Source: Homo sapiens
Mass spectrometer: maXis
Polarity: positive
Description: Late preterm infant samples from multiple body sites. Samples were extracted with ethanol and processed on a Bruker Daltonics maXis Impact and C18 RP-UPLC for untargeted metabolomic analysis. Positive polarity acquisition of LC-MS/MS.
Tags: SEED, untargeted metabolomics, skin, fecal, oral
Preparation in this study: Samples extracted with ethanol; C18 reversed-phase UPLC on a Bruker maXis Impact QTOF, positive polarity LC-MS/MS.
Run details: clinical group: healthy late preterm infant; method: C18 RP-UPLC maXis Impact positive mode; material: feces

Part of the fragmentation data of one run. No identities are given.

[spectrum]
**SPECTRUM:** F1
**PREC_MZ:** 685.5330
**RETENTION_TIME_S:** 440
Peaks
MZ: 71.089 | ab: 5
MZ: 85.105 | ab: 13
MZ: 89.063 | ab: 60
MZ: 99.120 | ab: 7
MZ: 113.136 | ab: 5
MZ: 117.095 | ab: 11
MZ: 133.091 | ab: 100
MZ: 177.118 | ab: 48
MZ: 178.122 | ab: 8
MZ: 183.217 | ab: 15
MZ: 221.146 | ab: 8
MZ: 227.245 | ab: 6
MZ: 271.274 | ab: 6
MZ: 310.202 | ab: 5
MZ: 315.302 | ab: 6
MZ: 355.291 | ab: 8
MZ: 682.476 | ab: 5
MZ: 683.443 | ab: 7

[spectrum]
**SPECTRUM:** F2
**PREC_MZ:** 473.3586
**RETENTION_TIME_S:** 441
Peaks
MZ: 89.064 | ab: 2
MZ: 102.070 | ab: 1
MZ: 133.090 | ab: 2
MZ: 177.064 | ab: 1
MZ: 177.119 | ab: 1
MZ: 233.079 | ab: 1
MZ: 251.085 | ab: 1
MZ: 318.220 | ab: 1
MZ: 450.299 | ab: 1
MZ: 473.361 | ab: 100

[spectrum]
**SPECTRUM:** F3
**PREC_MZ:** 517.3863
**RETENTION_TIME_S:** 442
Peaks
MZ: 89.062 | ab: 2
MZ: 109.105 | ab: 1
MZ: 121.069 | ab: 1
MZ: 124.087 | ab: 1
MZ: 133.090 | ab: 4
MZ: 166.096 | ab: 1
MZ: 177.061 | ab: 1
MZ: 177.115 | ab: 1
MZ: 207.061 | ab: 1
MZ: 296.702 | ab: 1
MZ: 310.202 | ab: 2
MZ: 310.701 | ab: 1
MZ: 339.297 | ab: 1
MZ: 362.241 | ab: 1
MZ: 514.331 | ab: 1
MZ: 514.835 | ab: 1
MZ: 515.374 | ab: 9
MZ: 517.389 | ab: 100

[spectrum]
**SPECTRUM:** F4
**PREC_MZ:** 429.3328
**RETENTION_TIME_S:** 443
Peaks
MZ: 85.032 | ab: 1
MZ: 89.063 | ab: 3
MZ: 95.089 | ab: 1
MZ: 133.090 | ab: 1
MZ: 140.047 | ab: 1
MZ: 149.052 | ab: 1
MZ: 207.061 | ab: 2
MZ: 251.087 | ab: 2
MZ: 274.192 | ab: 1
MZ: 277.105 | ab: 2
MZ: 309.289 | ab: 22
MZ: 310.291 | ab: 5
MZ: 311.297 | ab: 1
MZ: 337.283 | ab: 1
MZ: 406.271 | ab: 2
MZ: 426.373 | ab: 1
MZ: 427.317 | ab: 1
MZ: 429.333 | ab: 100

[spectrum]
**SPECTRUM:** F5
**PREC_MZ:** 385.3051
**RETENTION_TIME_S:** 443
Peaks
MZ: 89.064 | ab: 1
MZ: 102.094 | ab: 1
MZ: 161.070 | ab: 2
MZ: 163.033 | ab: 1
MZ: 181.046 | ab: 2
MZ: 189.050 | ab: 1
MZ: 207.060 | ab: 3
MZ: 225.073 | ab: 1
MZ: 233.079 | ab: 3
MZ: 251.089 | ab: 4
MZ: 271.138 | ab: 1
MZ: 277.106 | ab: 4
MZ: 309.288 | ab: 1
MZ: 321.131 | ab: 2
MZ: 362.245 | ab: 2
MZ: 362.745 | ab: 2
MZ: 365.156 | ab: 1
MZ: 385.305 | ab: 100

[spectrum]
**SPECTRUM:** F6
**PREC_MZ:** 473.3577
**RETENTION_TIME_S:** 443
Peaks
MZ: 89.063 | ab: 3
MZ: 95.090 | ab: 1
MZ: 117.094 | ab: 1
MZ: 131.074 | ab: 1
MZ: 133.090 | ab: 3
MZ: 168.061 | ab: 1
MZ: 177.063 | ab: 3
MZ: 177.118 | ab: 1
MZ: 207.064 | ab: 1
MZ: 233.080 | ab: 1
MZ: 251.089 | ab: 1
MZ: 310.201 | ab: 2
MZ: 310.704 | ab: 1
MZ: 318.216 | ab: 1
MZ: 327.299 | ab: 1
MZ: 450.300 | ab: 2
MZ: 471.335 | ab: 1
MZ: 473.361 | ab: 100

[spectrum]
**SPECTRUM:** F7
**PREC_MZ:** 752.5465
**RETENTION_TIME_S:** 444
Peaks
MZ: 751.544 | ab: 100
MZ: 752.548 | ab: 39

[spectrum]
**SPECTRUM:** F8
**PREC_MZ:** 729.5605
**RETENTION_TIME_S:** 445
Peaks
MZ: 71.088 | ab: 7
MZ: 85.105 | ab: 9
MZ: 87.048 | ab: 6
MZ: 89.063 | ab: 60
MZ: 113.136 | ab: 5
MZ: 117.095 | ab: 8
MZ: 127.152 | ab: 6
MZ: 131.074 | ab: 7
MZ: 133.090 | ab: 100
MZ: 134.092 | ab: 8
MZ: 177.118 | ab: 50
MZ: 178.121 | ab: 5
MZ: 183.217 | ab: 17
MZ: 221.146 | ab: 11
MZ: 227.244 | ab: 6
MZ: 265.172 | ab: 5
MZ: 271.272 | ab: 7
MZ: 315.301 | ab: 5

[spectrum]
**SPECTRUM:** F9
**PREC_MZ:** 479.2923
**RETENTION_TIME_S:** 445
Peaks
MZ: 89.063 | ab: 8
MZ: 109.008 | ab: 3
MZ: 133.090 | ab: 12
MZ: 137.004 | ab: 46
MZ: 147.024 | ab: 4
MZ: 155.017 | ab: 3
MZ: 177.118 | ab: 5
MZ: 191.017 | ab: 17
MZ: 193.069 | ab: 4
MZ: 201.001 | ab: 10
MZ: 219.012 | ab: 100
MZ: 220.016 | ab: 8
MZ: 237.023 | ab: 10
MZ: 275.077 | ab: 7
MZ: 283.184 | ab: 3
MZ: 293.088 | ab: 8
MZ: 349.154 | ab: 8
MZ: 477.332 | ab: 3

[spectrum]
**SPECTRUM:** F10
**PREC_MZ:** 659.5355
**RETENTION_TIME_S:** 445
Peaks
MZ: 85.104 | ab: 8
MZ: 89.063 | ab: 48
MZ: 99.120 | ab: 7
MZ: 113.136 | ab: 6
MZ: 117.095 | ab: 7
MZ: 127.152 | ab: 8
MZ: 133.090 | ab: 100
MZ: 134.094 | ab: 7
MZ: 177.118 | ab: 51
MZ: 183.217 | ab: 16
MZ: 221.146 | ab: 13
MZ: 227.244 | ab: 6
MZ: 271.272 | ab: 10
MZ: 315.301 | ab: 10
MZ: 459.296 | ab: 13
MZ: 641.504 | ab: 30
MZ: 642.509 | ab: 11
MZ: 659.533 | ab: 13

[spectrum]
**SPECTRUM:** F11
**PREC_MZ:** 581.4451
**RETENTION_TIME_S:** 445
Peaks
MZ: 75.046 | ab: 5
MZ: 95.088 | ab: 9
MZ: 109.105 | ab: 12
MZ: 123.120 | ab: 8
MZ: 129.060 | ab: 6
MZ: 131.074 | ab: 31
MZ: 149.086 | ab: 17
MZ: 223.127 | ab: 6
MZ: 279.084 | ab: 6
MZ: 340.228 | ab: 8
MZ: 341.317 | ab: 100
MZ: 342.320 | ab: 20
MZ: 415.357 | ab: 30
MZ: 416.357 | ab: 8
MZ: 471.381 | ab: 7
MZ: 547.372 | ab: 5
MZ: 578.441 | ab: 29
MZ: 579.447 | ab: 6

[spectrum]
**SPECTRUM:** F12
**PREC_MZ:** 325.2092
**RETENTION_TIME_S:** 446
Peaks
MZ: 79.059 | ab: 2
MZ: 137.004 | ab: 2
MZ: 179.008 | ab: 3
MZ: 197.019 | ab: 2
MZ: 205.023 | ab: 2
MZ: 215.031 | ab: 4
MZ: 251.050 | ab: 2
MZ: 269.143 | ab: 12
MZ: 325.210 | ab: 100

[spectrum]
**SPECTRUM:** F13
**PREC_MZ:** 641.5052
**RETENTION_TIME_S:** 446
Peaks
MZ: 71.089 | ab: 4
MZ: 85.104 | ab: 15
MZ: 87.047 | ab: 5
MZ: 89.062 | ab: 67
MZ: 99.120 | ab: 4
MZ: 113.136 | ab: 7
MZ: 117.095 | ab: 6
MZ: 127.153 | ab: 6
MZ: 133.090 | ab: 100
MZ: 134.094 | ab: 7
MZ: 177.118 | ab: 47
MZ: 183.217 | ab: 18
MZ: 221.147 | ab: 7
MZ: 271.273 | ab: 5
MZ: 325.209 | ab: 96
MZ: 326.214 | ab: 15
MZ: 337.116 | ab: 71
MZ: 338.119 | ab: 15

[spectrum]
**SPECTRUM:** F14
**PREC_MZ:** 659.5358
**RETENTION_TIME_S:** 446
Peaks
MZ: 85.104 | ab: 9
MZ: 89.063 | ab: 49
MZ: 113.137 | ab: 7
MZ: 117.096 | ab: 7
MZ: 127.152 | ab: 8
MZ: 133.090 | ab: 100
MZ: 134.094 | ab: 7
MZ: 177.118 | ab: 52
MZ: 183.217 | ab: 21
MZ: 221.146 | ab: 12
MZ: 227.244 | ab: 7
MZ: 271.272 | ab: 9
MZ: 315.301 | ab: 9
MZ: 355.295 | ab: 8
MZ: 459.296 | ab: 14
MZ: 641.505 | ab: 27
MZ: 642.510 | ab: 11
MZ: 659.537 | ab: 13

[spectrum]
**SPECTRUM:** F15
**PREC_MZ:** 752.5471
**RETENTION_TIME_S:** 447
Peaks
MZ: 751.544 | ab: 100
MZ: 752.548 | ab: 38

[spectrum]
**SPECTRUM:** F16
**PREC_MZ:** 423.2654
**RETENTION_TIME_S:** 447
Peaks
MZ: 134.989 | ab: 11
MZ: 153.000 | ab: 40
MZ: 162.985 | ab: 32
MZ: 180.996 | ab: 100
MZ: 182.000 | ab: 4
MZ: 199.007 | ab: 16
MZ: 237.060 | ab: 5

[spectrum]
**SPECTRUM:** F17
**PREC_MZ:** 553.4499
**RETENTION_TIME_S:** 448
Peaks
MZ: 71.089 | ab: 7
MZ: 85.104 | ab: 18
MZ: 89.063 | ab: 71
MZ: 113.135 | ab: 5
MZ: 117.095 | ab: 5
MZ: 127.152 | ab: 6
MZ: 133.090 | ab: 100
MZ: 134.093 | ab: 5
MZ: 177.118 | ab: 45
MZ: 180.996 | ab: 5
MZ: 183.217 | ab: 11
MZ: 221.145 | ab: 5
MZ: 327.212 | ab: 7
MZ: 340.231 | ab: 53
MZ: 340.733 | ab: 21
MZ: 341.235 | ab: 5
MZ: 371.239 | ab: 5
MZ: 509.424 | ab: 7

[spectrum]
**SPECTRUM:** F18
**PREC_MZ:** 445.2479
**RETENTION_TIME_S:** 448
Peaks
MZ: 179.074 | ab: 6
MZ: 259.043 | ab: 6
MZ: 315.108 | ab: 7
MZ: 333.119 | ab: 5
MZ: 389.184 | ab: 10
MZ: 443.349 | ab: 100
MZ: 445.247 | ab: 23

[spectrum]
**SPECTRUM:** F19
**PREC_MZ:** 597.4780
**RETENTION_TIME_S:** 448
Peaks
MZ: 71.089 | ab: 9
MZ: 85.104 | ab: 16
MZ: 87.047 | ab: 6
MZ: 89.063 | ab: 63
MZ: 113.137 | ab: 8
MZ: 117.095 | ab: 5
MZ: 127.151 | ab: 5
MZ: 131.074 | ab: 5
MZ: 133.091 | ab: 100
MZ: 134.094 | ab: 8
MZ: 141.170 | ab: 5
MZ: 177.118 | ab: 43
MZ: 183.217 | ab: 14
MZ: 221.146 | ab: 6
MZ: 341.317 | ab: 5
MZ: 384.259 | ab: 25
MZ: 384.762 | ab: 9
MZ: 415.268 | ab: 5

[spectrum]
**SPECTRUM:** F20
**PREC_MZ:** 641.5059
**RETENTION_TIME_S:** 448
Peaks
MZ: 71.089 | ab: 5
MZ: 85.105 | ab: 13
MZ: 87.048 | ab: 5
MZ: 89.063 | ab: 61
MZ: 99.122 | ab: 5
MZ: 113.137 | ab: 6
MZ: 117.094 | ab: 8
MZ: 131.075 | ab: 5
MZ: 133.090 | ab: 100
MZ: 134.094 | ab: 7
MZ: 177.119 | ab: 36
MZ: 183.218 | ab: 15
MZ: 221.145 | ab: 8
MZ: 325.210 | ab: 10
MZ: 337.115 | ab: 8
MZ: 428.287 | ab: 39
MZ: 428.787 | ab: 22
MZ: 429.291 | ab: 7

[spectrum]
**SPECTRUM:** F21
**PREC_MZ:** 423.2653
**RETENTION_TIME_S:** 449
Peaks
MZ: 134.989 | ab: 12
MZ: 153.000 | ab: 46
MZ: 162.985 | ab: 34
MZ: 180.996 | ab: 100
MZ: 181.999 | ab: 4
MZ: 199.007 | ab: 15
MZ: 237.061 | ab: 4

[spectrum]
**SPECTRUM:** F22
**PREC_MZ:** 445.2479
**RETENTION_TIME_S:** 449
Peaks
MZ: 179.074 | ab: 4
MZ: 259.043 | ab: 3
MZ: 315.108 | ab: 4
MZ: 333.119 | ab: 3
MZ: 389.184 | ab: 6
MZ: 443.350 | ab: 100
MZ: 445.248 | ab: 13

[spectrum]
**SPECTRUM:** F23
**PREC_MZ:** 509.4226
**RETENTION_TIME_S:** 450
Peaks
MZ: 71.088 | ab: 11
MZ: 85.105 | ab: 23
MZ: 89.063 | ab: 94
MZ: 95.090 | ab: 13
MZ: 109.105 | ab: 14
MZ: 123.122 | ab: 9
MZ: 131.076 | ab: 16
MZ: 133.090 | ab: 100
MZ: 177.118 | ab: 34
MZ: 183.218 | ab: 11
MZ: 296.203 | ab: 80
MZ: 296.706 | ab: 25
MZ: 327.213 | ab: 10
MZ: 341.317 | ab: 64
MZ: 342.323 | ab: 9
MZ: 415.359 | ab: 10
MZ: 441.170 | ab: 9
MZ: 507.329 | ab: 14

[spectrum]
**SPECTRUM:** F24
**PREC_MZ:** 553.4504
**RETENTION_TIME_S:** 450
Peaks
MZ: 71.089 | ab: 6
MZ: 85.104 | ab: 18
MZ: 89.063 | ab: 82
MZ: 99.121 | ab: 5
MZ: 113.137 | ab: 5
MZ: 127.152 | ab: 6
MZ: 133.091 | ab: 100
MZ: 134.094 | ab: 9
MZ: 141.167 | ab: 5
MZ: 177.119 | ab: 37
MZ: 178.124 | ab: 5
MZ: 180.996 | ab: 5
MZ: 183.217 | ab: 10
MZ: 221.146 | ab: 5
MZ: 327.214 | ab: 7
MZ: 340.232 | ab: 25
MZ: 340.734 | ab: 11
MZ: 371.243 | ab: 6

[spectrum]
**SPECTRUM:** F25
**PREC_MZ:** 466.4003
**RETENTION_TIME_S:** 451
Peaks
MZ: 71.089 | ab: 13
MZ: 85.104 | ab: 29
MZ: 89.063 | ab: 100
MZ: 97.105 | ab: 6
MZ: 133.090 | ab: 71
MZ: 153.000 | ab: 12
MZ: 162.985 | ab: 16
MZ: 177.066 | ab: 7
MZ: 177.118 | ab: 25
MZ: 180.996 | ab: 77
MZ: 183.217 | ab: 7
MZ: 195.130 | ab: 7
MZ: 199.007 | ab: 18
MZ: 237.059 | ab: 12
MZ: 239.156 | ab: 9
MZ: 252.175 | ab: 16
MZ: 283.184 | ab: 11
MZ: 310.200 | ab: 10

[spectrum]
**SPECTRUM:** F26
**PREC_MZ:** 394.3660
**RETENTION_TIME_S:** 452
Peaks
MZ: 71.088 | ab: 13
MZ: 85.105 | ab: 20
MZ: 89.063 | ab: 100
MZ: 90.064 | ab: 6
MZ: 95.088 | ab: 6
MZ: 107.073 | ab: 9
MZ: 121.106 | ab: 6
MZ: 133.090 | ab: 99
MZ: 145.106 | ab: 8
MZ: 151.101 | ab: 25
MZ: 157.107 | ab: 11
MZ: 159.119 | ab: 7
MZ: 177.120 | ab: 33
MZ: 178.123 | ab: 6
MZ: 195.128 | ab: 84
MZ: 196.132 | ab: 9
MZ: 377.333 | ab: 15
MZ: 394.367 | ab: 6

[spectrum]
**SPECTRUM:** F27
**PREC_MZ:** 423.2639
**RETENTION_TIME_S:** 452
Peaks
MZ: 89.063 | ab: 6
MZ: 133.089 | ab: 4
MZ: 134.989 | ab: 11
MZ: 153.000 | ab: 47
MZ: 162.985 | ab: 36
MZ: 180.995 | ab: 100
MZ: 181.998 | ab: 4
MZ: 199.007 | ab: 15
MZ: 237.060 | ab: 4

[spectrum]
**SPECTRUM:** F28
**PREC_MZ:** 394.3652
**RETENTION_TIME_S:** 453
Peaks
MZ: 71.089 | ab: 15
MZ: 85.104 | ab: 29
MZ: 89.063 | ab: 100
MZ: 107.084 | ab: 6
MZ: 119.090 | ab: 6
MZ: 125.137 | ab: 7
MZ: 127.152 | ab: 6
MZ: 133.091 | ab: 95
MZ: 140.046 | ab: 13
MZ: 151.101 | ab: 26
MZ: 157.106 | ab: 8
MZ: 159.125 | ab: 8
MZ: 177.118 | ab: 19
MZ: 183.219 | ab: 6
MZ: 195.129 | ab: 84
MZ: 196.132 | ab: 6
MZ: 230.164 | ab: 5
MZ: 377.339 | ab: 18

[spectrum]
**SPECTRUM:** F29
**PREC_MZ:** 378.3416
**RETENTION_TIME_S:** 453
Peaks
MZ: 71.089 | ab: 21
MZ: 83.088 | ab: 5
MZ: 85.103 | ab: 28
MZ: 89.063 | ab: 100
MZ: 90.066 | ab: 6
MZ: 107.076 | ab: 7
MZ: 113.138 | ab: 6
MZ: 131.090 | ab: 6
MZ: 133.090 | ab: 77
MZ: 134.095 | ab: 8
MZ: 140.045 | ab: 5
MZ: 150.070 | ab: 7
MZ: 151.100 | ab: 9
MZ: 152.105 | ab: 6
MZ: 177.119 | ab: 8
MZ: 195.129 | ab: 38
MZ: 273.178 | ab: 7
MZ: 279.081 | ab: 6

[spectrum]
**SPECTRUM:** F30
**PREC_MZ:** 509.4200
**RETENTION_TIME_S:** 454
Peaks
MZ: 81.072 | ab: 6
MZ: 85.104 | ab: 8
MZ: 89.063 | ab: 25
MZ: 95.089 | ab: 14
MZ: 97.103 | ab: 6
MZ: 109.104 | ab: 14
MZ: 111.120 | ab: 5
MZ: 123.120 | ab: 11
MZ: 131.074 | ab: 19
MZ: 133.090 | ab: 26
MZ: 137.137 | ab: 7
MZ: 149.084 | ab: 8
MZ: 151.154 | ab: 7
MZ: 177.118 | ab: 8
MZ: 249.264 | ab: 6
MZ: 341.315 | ab: 100
MZ: 342.320 | ab: 15
MZ: 415.353 | ab: 15

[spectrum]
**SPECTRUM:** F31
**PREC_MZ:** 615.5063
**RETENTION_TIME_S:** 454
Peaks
MZ: 85.104 | ab: 9
MZ: 89.063 | ab: 54
MZ: 113.137 | ab: 5
MZ: 117.095 | ab: 5
MZ: 127.152 | ab: 6
MZ: 133.090 | ab: 100
MZ: 134.093 | ab: 7
MZ: 177.117 | ab: 46
MZ: 183.216 | ab: 18
MZ: 221.145 | ab: 10
MZ: 227.244 | ab: 5
MZ: 271.273 | ab: 10
MZ: 315.299 | ab: 8
MZ: 371.240 | ab: 4
MZ: 415.267 | ab: 19
MZ: 597.475 | ab: 21
MZ: 598.479 | ab: 9
MZ: 615.506 | ab: 7

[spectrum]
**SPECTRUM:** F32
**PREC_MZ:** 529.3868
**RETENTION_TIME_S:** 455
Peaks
MZ: 85.104 | ab: 3
MZ: 89.063 | ab: 13
MZ: 133.090 | ab: 22
MZ: 134.093 | ab: 3
MZ: 140.045 | ab: 1
MZ: 177.117 | ab: 10
MZ: 183.216 | ab: 3
MZ: 221.144 | ab: 2
MZ: 271.272 | ab: 2
MZ: 273.178 | ab: 2
MZ: 274.188 | ab: 2
MZ: 283.182 | ab: 1
MZ: 327.212 | ab: 5
MZ: 328.216 | ab: 2
MZ: 509.421 | ab: 3
MZ: 510.425 | ab: 2
MZ: 527.372 | ab: 12
MZ: 529.387 | ab: 100

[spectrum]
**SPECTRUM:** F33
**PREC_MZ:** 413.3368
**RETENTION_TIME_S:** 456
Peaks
MZ: 95.088 | ab: 5
MZ: 107.089 | ab: 2
MZ: 109.106 | ab: 3
MZ: 121.104 | ab: 2
MZ: 131.089 | ab: 2
MZ: 135.120 | ab: 3
MZ: 145.104 | ab: 2
MZ: 147.119 | ab: 2
MZ: 149.137 | ab: 2
MZ: 159.122 | ab: 6
MZ: 161.138 | ab: 2
MZ: 173.140 | ab: 2
MZ: 213.167 | ab: 2
MZ: 355.298 | ab: 2
MZ: 395.376 | ab: 8
MZ: 396.387 | ab: 2
MZ: 411.369 | ab: 2
MZ: 413.335 | ab: 100

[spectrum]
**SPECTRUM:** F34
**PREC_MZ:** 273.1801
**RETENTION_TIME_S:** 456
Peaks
MZ: 112.032 | ab: 20
MZ: 112.993 | ab: 17
MZ: 131.006 | ab: 43
MZ: 131.040 | ab: 32
MZ: 140.046 | ab: 100
MZ: 145.021 | ab: 11
MZ: 149.017 | ab: 40
MZ: 149.051 | ab: 37
MZ: 161.069 | ab: 20
MZ: 163.033 | ab: 16
MZ: 167.027 | ab: 18
MZ: 181.042 | ab: 16
MZ: 183.083 | ab: 23
MZ: 205.044 | ab: 18
MZ: 207.060 | ab: 29
MZ: 223.056 | ab: 37
MZ: 233.074 | ab: 14
MZ: 251.087 | ab: 27

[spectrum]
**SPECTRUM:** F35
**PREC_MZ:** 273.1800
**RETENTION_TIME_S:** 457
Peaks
MZ: 103.028 | ab: 7
MZ: 112.032 | ab: 22
MZ: 112.995 | ab: 18
MZ: 131.006 | ab: 36
MZ: 131.040 | ab: 32
MZ: 140.045 | ab: 100
MZ: 149.017 | ab: 29
MZ: 149.051 | ab: 18
MZ: 161.071 | ab: 13
MZ: 163.033 | ab: 16
MZ: 181.042 | ab: 9
MZ: 183.084 | ab: 8
MZ: 189.049 | ab: 10
MZ: 205.045 | ab: 12
MZ: 207.060 | ab: 15
MZ: 223.055 | ab: 29
MZ: 233.078 | ab: 7
MZ: 251.088 | ab: 12

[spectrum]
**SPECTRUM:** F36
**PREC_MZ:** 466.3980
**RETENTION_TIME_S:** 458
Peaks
MZ: 71.088 | ab: 11
MZ: 85.104 | ab: 20
MZ: 87.047 | ab: 6
MZ: 89.063 | ab: 100
MZ: 90.067 | ab: 6
MZ: 113.136 | ab: 5
MZ: 133.090 | ab: 83
MZ: 134.094 | ab: 14
MZ: 151.098 | ab: 5
MZ: 177.117 | ab: 33
MZ: 178.123 | ab: 5
MZ: 183.217 | ab: 9
MZ: 195.129 | ab: 9
MZ: 239.155 | ab: 11
MZ: 252.174 | ab: 9
MZ: 283.185 | ab: 21
MZ: 310.198 | ab: 5
MZ: 464.232 | ab: 5

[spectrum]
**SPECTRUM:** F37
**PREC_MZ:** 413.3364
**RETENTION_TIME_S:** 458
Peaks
MZ: 95.087 | ab: 1
MZ: 97.104 | ab: 1
MZ: 105.074 | ab: 1
MZ: 109.104 | ab: 3
MZ: 119.091 | ab: 1
MZ: 121.105 | ab: 2
MZ: 123.122 | ab: 1
MZ: 135.122 | ab: 1
MZ: 140.043 | ab: 1
MZ: 149.059 | ab: 1
MZ: 149.136 | ab: 2
MZ: 159.122 | ab: 3
MZ: 199.156 | ab: 1
MZ: 247.254 | ab: 2
MZ: 283.271 | ab: 7
MZ: 355.297 | ab: 1
MZ: 395.378 | ab: 2
MZ: 413.336 | ab: 100

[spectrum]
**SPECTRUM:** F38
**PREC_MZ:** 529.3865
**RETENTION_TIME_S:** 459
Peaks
MZ: 71.088 | ab: 1
MZ: 85.104 | ab: 2
MZ: 89.062 | ab: 7
MZ: 133.090 | ab: 10
MZ: 134.094 | ab: 1
MZ: 140.046 | ab: 2
MZ: 149.050 | ab: 1
MZ: 177.117 | ab: 4
MZ: 183.215 | ab: 1
MZ: 245.107 | ab: 1
MZ: 273.178 | ab: 2
MZ: 279.082 | ab: 1
MZ: 327.210 | ab: 2
MZ: 509.419 | ab: 2
MZ: 526.362 | ab: 2
MZ: 526.868 | ab: 1
MZ: 527.370 | ab: 7
MZ: 529.386 | ab: 100

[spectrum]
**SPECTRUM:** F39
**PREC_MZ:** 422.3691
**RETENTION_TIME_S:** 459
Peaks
MZ: 71.091 | ab: 5
MZ: 85.103 | ab: 22
MZ: 89.063 | ab: 100
MZ: 133.089 | ab: 87
MZ: 134.988 | ab: 11
MZ: 149.053 | ab: 10
MZ: 151.102 | ab: 12
MZ: 152.999 | ab: 36
MZ: 162.984 | ab: 27
MZ: 177.116 | ab: 18
MZ: 180.994 | ab: 82
MZ: 195.128 | ab: 6
MZ: 199.007 | ab: 13
MZ: 237.060 | ab: 6
MZ: 239.155 | ab: 20
MZ: 355.286 | ab: 4

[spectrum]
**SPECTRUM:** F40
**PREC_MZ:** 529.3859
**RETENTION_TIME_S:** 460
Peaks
MZ: 89.062 | ab: 2
MZ: 133.090 | ab: 3
MZ: 140.046 | ab: 2
MZ: 149.051 | ab: 1
MZ: 177.117 | ab: 1
MZ: 245.105 | ab: 1
MZ: 273.180 | ab: 2
MZ: 274.185 | ab: 1
MZ: 279.084 | ab: 1
MZ: 327.212 | ab: 1
MZ: 526.371 | ab: 1
MZ: 526.866 | ab: 1
MZ: 527.370 | ab: 4
MZ: 529.386 | ab: 100

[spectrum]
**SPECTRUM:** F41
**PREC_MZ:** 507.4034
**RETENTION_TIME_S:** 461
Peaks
MZ: 75.047 | ab: 6
MZ: 81.073 | ab: 6
MZ: 95.089 | ab: 15
MZ: 97.105 | ab: 6
MZ: 109.104 | ab: 17
MZ: 123.120 | ab: 7
MZ: 131.074 | ab: 21
MZ: 133.090 | ab: 4
MZ: 137.138 | ab: 9
MZ: 149.085 | ab: 11
MZ: 151.153 | ab: 5
MZ: 249.266 | ab: 6
MZ: 339.300 | ab: 5
MZ: 341.315 | ab: 100
MZ: 342.318 | ab: 27
MZ: 415.355 | ab: 18
MZ: 416.358 | ab: 6
MZ: 504.345 | ab: 5

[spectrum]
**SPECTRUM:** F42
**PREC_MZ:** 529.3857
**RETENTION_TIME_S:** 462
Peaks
MZ: 89.063 | ab: 2
MZ: 133.089 | ab: 3
MZ: 140.045 | ab: 1
MZ: 149.051 | ab: 1
MZ: 177.118 | ab: 1
MZ: 245.104 | ab: 1
MZ: 273.180 | ab: 3
MZ: 279.082 | ab: 1
MZ: 327.211 | ab: 1
MZ: 526.373 | ab: 1
MZ: 526.877 | ab: 1
MZ: 527.370 | ab: 2
MZ: 529.386 | ab: 100

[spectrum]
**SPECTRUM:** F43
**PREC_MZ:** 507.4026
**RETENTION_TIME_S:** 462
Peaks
MZ: 75.047 | ab: 4
MZ: 81.073 | ab: 4
MZ: 85.104 | ab: 3
MZ: 87.047 | ab: 4
MZ: 89.063 | ab: 6
MZ: 95.088 | ab: 9
MZ: 97.104 | ab: 8
MZ: 109.105 | ab: 11
MZ: 111.122 | ab: 3
MZ: 123.121 | ab: 9
MZ: 131.074 | ab: 16
MZ: 133.089 | ab: 5
MZ: 137.137 | ab: 7
MZ: 149.085 | ab: 7
MZ: 249.265 | ab: 6
MZ: 341.314 | ab: 100
MZ: 342.319 | ab: 28
MZ: 415.354 | ab: 11

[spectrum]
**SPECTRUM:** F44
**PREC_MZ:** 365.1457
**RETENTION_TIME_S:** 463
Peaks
MZ: 105.035 | ab: 5
MZ: 140.049 | ab: 4
MZ: 151.102 | ab: 4
MZ: 243.110 | ab: 5
MZ: 365.145 | ab: 100

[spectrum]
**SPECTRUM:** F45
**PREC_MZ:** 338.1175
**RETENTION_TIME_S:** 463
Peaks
MZ: 83.088 | ab: 22
MZ: 121.103 | ab: 14
MZ: 159.053 | ab: 19
MZ: 168.059 | ab: 27
MZ: 179.003 | ab: 13
MZ: 205.080 | ab: 45
MZ: 207.055 | ab: 14
MZ: 338.118 | ab: 100

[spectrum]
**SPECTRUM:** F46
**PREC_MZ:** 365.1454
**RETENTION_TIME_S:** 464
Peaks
MZ: 243.106 | ab: 7
MZ: 365.146 | ab: 100

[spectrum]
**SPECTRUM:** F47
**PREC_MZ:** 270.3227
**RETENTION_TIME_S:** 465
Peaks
MZ: 71.088 | ab: 13
MZ: 81.073 | ab: 6
MZ: 85.104 | ab: 14
MZ: 112.031 | ab: 25
MZ: 112.994 | ab: 22
MZ: 116.990 | ab: 8
MZ: 131.005 | ab: 29
MZ: 131.039 | ab: 36
MZ: 140.045 | ab: 85
MZ: 145.019 | ab: 7
MZ: 149.016 | ab: 49
MZ: 149.052 | ab: 12
MZ: 163.031 | ab: 14
MZ: 167.028 | ab: 12
MZ: 191.029 | ab: 7
MZ: 205.046 | ab: 13
MZ: 223.056 | ab: 33
MZ: 270.323 | ab: 100

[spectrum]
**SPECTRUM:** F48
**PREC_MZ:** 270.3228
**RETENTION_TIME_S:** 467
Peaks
MZ: 85.104 | ab: 9
MZ: 103.026 | ab: 4
MZ: 109.105 | ab: 5
MZ: 131.004 | ab: 15
MZ: 131.041 | ab: 7
MZ: 140.044 | ab: 20
MZ: 149.017 | ab: 11
MZ: 149.052 | ab: 5
MZ: 163.031 | ab: 5
MZ: 167.027 | ab: 8
MZ: 193.043 | ab: 4
MZ: 205.042 | ab: 10
MZ: 223.054 | ab: 11
MZ: 268.176 | ab: 4
MZ: 270.322 | ab: 100

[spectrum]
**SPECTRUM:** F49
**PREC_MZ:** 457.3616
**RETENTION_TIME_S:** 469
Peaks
MZ: 153.096 | ab: 1
MZ: 205.166 | ab: 2
MZ: 454.338 | ab: 4
MZ: 455.275 | ab: 1
MZ: 455.346 | ab: 39
MZ: 457.362 | ab: 100

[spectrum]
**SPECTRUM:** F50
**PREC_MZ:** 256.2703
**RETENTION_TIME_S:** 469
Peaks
MZ: 74.063 | ab: 4
MZ: 81.072 | ab: 4
MZ: 88.079 | ab: 7
MZ: 102.093 | ab: 8
MZ: 109.107 | ab: 5
MZ: 112.031 | ab: 5
MZ: 112.993 | ab: 6
MZ: 115.010 | ab: 4
MZ: 121.036 | ab: 8
MZ: 131.006 | ab: 13
MZ: 149.015 | ab: 22
MZ: 167.028 | ab: 9
MZ: 205.044 | ab: 12
MZ: 223.055 | ab: 15
MZ: 256.271 | ab: 100

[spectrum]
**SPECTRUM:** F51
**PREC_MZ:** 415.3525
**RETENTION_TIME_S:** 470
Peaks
MZ: 75.047 | ab: 2
MZ: 81.073 | ab: 5
MZ: 83.088 | ab: 3
MZ: 95.089 | ab: 11
MZ: 109.104 | ab: 9
MZ: 121.103 | ab: 2
MZ: 123.120 | ab: 6
MZ: 131.074 | ab: 3
MZ: 132.106 | ab: 3
MZ: 137.138 | ab: 3
MZ: 149.136 | ab: 2
MZ: 311.299 | ab: 3
MZ: 413.334 | ab: 100

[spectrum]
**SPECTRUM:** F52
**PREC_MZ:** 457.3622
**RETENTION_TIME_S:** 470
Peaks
MZ: 153.094 | ab: 1
MZ: 454.339 | ab: 4
MZ: 455.239 | ab: 1
MZ: 455.346 | ab: 48
MZ: 457.362 | ab: 100

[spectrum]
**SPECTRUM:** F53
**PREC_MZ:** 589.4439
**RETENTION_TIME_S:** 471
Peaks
MZ: 223.053 | ab: 2
MZ: 261.072 | ab: 1
MZ: 273.179 | ab: 1
MZ: 279.083 | ab: 2
MZ: 338.215 | ab: 1
MZ: 409.358 | ab: 3
MZ: 410.363 | ab: 1
MZ: 529.388 | ab: 2
MZ: 530.388 | ab: 1
MZ: 585.414 | ab: 1
MZ: 586.417 | ab: 17
MZ: 587.349 | ab: 1
MZ: 587.424 | ab: 10
MZ: 589.444 | ab: 100

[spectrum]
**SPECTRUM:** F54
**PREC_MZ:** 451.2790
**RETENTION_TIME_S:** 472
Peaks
MZ: 89.064 | ab: 3
MZ: 109.104 | ab: 3
MZ: 121.105 | ab: 2
MZ: 133.090 | ab: 6
MZ: 135.118 | ab: 2
MZ: 159.122 | ab: 3
MZ: 205.165 | ab: 5
MZ: 223.054 | ab: 3
MZ: 229.166 | ab: 2
MZ: 233.161 | ab: 4
MZ: 247.176 | ab: 2
MZ: 339.300 | ab: 3
MZ: 341.313 | ab: 8
MZ: 383.335 | ab: 4
MZ: 395.214 | ab: 7
MZ: 396.219 | ab: 3
MZ: 435.338 | ab: 5
MZ: 451.279 | ab: 100

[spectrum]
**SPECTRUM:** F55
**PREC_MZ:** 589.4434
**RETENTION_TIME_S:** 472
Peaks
MZ: 205.043 | ab: 1
MZ: 223.054 | ab: 2
MZ: 261.070 | ab: 2
MZ: 279.083 | ab: 4
MZ: 409.359 | ab: 3
MZ: 529.384 | ab: 2
MZ: 585.411 | ab: 2
MZ: 586.301 | ab: 1
MZ: 586.415 | ab: 39
MZ: 587.424 | ab: 19
MZ: 589.444 | ab: 100

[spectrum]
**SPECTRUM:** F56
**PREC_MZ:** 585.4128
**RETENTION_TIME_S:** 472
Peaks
MZ: 89.062 | ab: 2
MZ: 133.090 | ab: 3
MZ: 147.048 | ab: 1
MZ: 177.117 | ab: 2
MZ: 223.053 | ab: 1
MZ: 270.320 | ab: 1
MZ: 273.179 | ab: 1
MZ: 279.081 | ab: 1
MZ: 301.134 | ab: 1
MZ: 371.236 | ab: 1
MZ: 529.382 | ab: 1
MZ: 583.397 | ab: 23
MZ: 585.413 | ab: 100

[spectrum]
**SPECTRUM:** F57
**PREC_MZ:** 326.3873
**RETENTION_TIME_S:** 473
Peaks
MZ: 85.103 | ab: 1
MZ: 184.210 | ab: 1
MZ: 186.227 | ab: 23
MZ: 187.230 | ab: 2
MZ: 326.387 | ab: 100

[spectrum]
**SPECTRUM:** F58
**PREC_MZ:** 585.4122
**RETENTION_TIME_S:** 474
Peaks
MZ: 89.062 | ab: 1
MZ: 133.091 | ab: 1
MZ: 177.116 | ab: 1
MZ: 270.322 | ab: 1
MZ: 301.133 | ab: 1
MZ: 583.396 | ab: 18
MZ: 585.412 | ab: 100

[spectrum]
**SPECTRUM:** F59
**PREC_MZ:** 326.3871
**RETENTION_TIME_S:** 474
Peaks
MZ: 186.226 | ab: 23
MZ: 187.225 | ab: 2
MZ: 286.319 | ab: 1
MZ: 326.387 | ab: 100

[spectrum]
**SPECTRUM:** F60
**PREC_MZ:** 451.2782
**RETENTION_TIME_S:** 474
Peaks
MZ: 85.103 | ab: 16
MZ: 89.062 | ab: 33
MZ: 95.089 | ab: 27
MZ: 109.102 | ab: 20
MZ: 123.120 | ab: 21
MZ: 133.090 | ab: 25
MZ: 165.170 | ab: 9
MZ: 173.136 | ab: 10
MZ: 187.114 | ab: 9
MZ: 205.045 | ab: 16
MZ: 223.054 | ab: 24
MZ: 239.154 | ab: 20
MZ: 245.233 | ab: 10
MZ: 341.313 | ab: 53
MZ: 383.352 | ab: 10
MZ: 451.277 | ab: 100
